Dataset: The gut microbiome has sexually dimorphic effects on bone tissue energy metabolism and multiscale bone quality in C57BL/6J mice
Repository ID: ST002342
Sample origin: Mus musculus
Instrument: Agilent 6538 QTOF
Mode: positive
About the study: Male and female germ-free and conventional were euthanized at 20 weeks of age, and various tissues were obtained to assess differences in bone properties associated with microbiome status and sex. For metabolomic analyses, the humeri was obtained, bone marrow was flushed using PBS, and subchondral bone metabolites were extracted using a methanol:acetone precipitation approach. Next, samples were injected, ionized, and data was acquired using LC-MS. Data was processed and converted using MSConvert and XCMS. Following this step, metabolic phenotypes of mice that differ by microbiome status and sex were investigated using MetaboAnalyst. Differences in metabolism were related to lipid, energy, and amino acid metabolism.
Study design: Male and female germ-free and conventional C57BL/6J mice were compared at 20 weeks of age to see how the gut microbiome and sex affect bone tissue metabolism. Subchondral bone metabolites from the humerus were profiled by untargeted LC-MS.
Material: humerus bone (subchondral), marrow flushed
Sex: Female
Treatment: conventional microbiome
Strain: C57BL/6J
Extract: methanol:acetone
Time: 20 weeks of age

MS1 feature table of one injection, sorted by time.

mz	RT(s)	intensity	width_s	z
108.961	613	4.1e3	14	-
198.121	613	1.0e3	11	-
123.054	616	2.4e3	29	-
158.946	618	1.3e3	22	-
256.902	619	1.8e3	59	-
102.940	619	1.4e3	12	-
160.982	620	4.2e3	83	-
204.889	620	2.0e3	5	-
166.128	620	1.7e3	18	-
172.861	620	1.5e3	18	-
132.063	622	1.1e3	25	-
272.873	622	8.9e2	7	-
102.053	623	2.0e3	35	-
139.104	624	1.8e3	20	-
116.970	624	1.5e3	12	-
132.899	624	1.1e3	10	-
126.961	626	4.1e3	14	-
111.940	626	3.0e3	26	-
193.928	626	2.4e3	33	-
178.884	626	1.5e3	14	-
734.567	626	1.3e3	26	-
124.202	626	9.2e2	15	-
141.957	627	3.7e3	35	-
353.263	627	1.7e3	46	-
132.099	627	1.6e3	29	-
220.875	627	1.4e3	20	-
213.886	628	1.6e3	18	-
102.088	628	1.5e3	30	-
241.877	628	1.3e3	22	-
122.141	630	9.8e2	14	-
126.062	630	9.5e2	10	-
193.923	634	1.3e3	8	-
124.175	634	1.1e3	35	-
108.961	635	3.5e3	12	-
204.884	635	2.3e3	30	-
256.902	635	1.8e3	76	-
262.918	635	1.4e3	162	-
161.977	635	1.4e3	42	-
213.881	635	1.4e3	16	-
285.276	637	1.8e3	23	-
159.965	637	1.0e3	12	-
197.891	639	1.4e3	12	-
221.874	639	1.2e3	12	-
124.194	639	9.6e2	8	-
141.953	641	3.2e3	63	-
111.943	641	2.4e3	11	-
158.946	641	1.4e3	27	-
104.954	641	1.1e3	16	-
137.106	642	4.4e3	117	-
243.936	642	1.1e3	18	-
126.965	643	3.3e3	14	-
215.119	643	2.0e3	60	-
815.688	643	8.4e2	12	-
174.143	645	2.9e3	34	-
162.123	647	1.5e3	14	-
1521.954	647	9.2e2	27	-
124.191	647	8.9e2	11	-
193.991	647	8.6e2	11	-
193.923	649	1.9e3	19	-
226.152	649	1.6e3	20	-
124.163	649	1.2e3	8	-
116.069	649	1.2e3	14	-
131.959	649	1.1e3	8	-
109.099	649	1.0e3	12	-
124.280	649	9.8e2	14	-
102.940	650	1.9e3	8	-
161.981	650	1.4e3	20	-
246.857	650	1.4e3	20	-
110.974	652	1.8e3	11	-
125.960	652	1.3e3	11	-
124.241	652	9.8e2	29	-
113.935	653	2.2e3	23	-
141.933	653	1.4e3	34	-
124.160	653	1.3e3	5	-
124.264	653	9.3e2	16	-
141.957	654	2.8e3	14	-
297.164	654	1.1e3	25	-
220.927	656	1.2e3	16	-
111.943	657	2.7e3	10	-
126.997	657	2.1e3	53	-
100.928	657	1.7e3	7	-
295.188	657	1.4e3	41	-
204.889	658	2.1e3	18	-
172.856	660	1.5e3	8	-
175.118	660	1.2e3	33	-
139.104	661	2.2e3	18	-
220.880	661	2.0e3	127	-
130.155	661	1.3e3	74	-
221.874	661	1.1e3	10	-
120.968	662	3.3e3	26	-
120.078	662	2.4e3	102	-
285.276	662	1.6e3	25	-
132.099	662	1.3e3	23	-
241.877	664	1.8e3	14	-
161.101	664	1.5e3	22	-
200.852	664	1.3e3	18	-
102.088	664	1.2e3	12	-
102.053	665	1.8e3	53	-
124.163	665	1.3e3	18	-
324.886	665	1.1e3	31	-
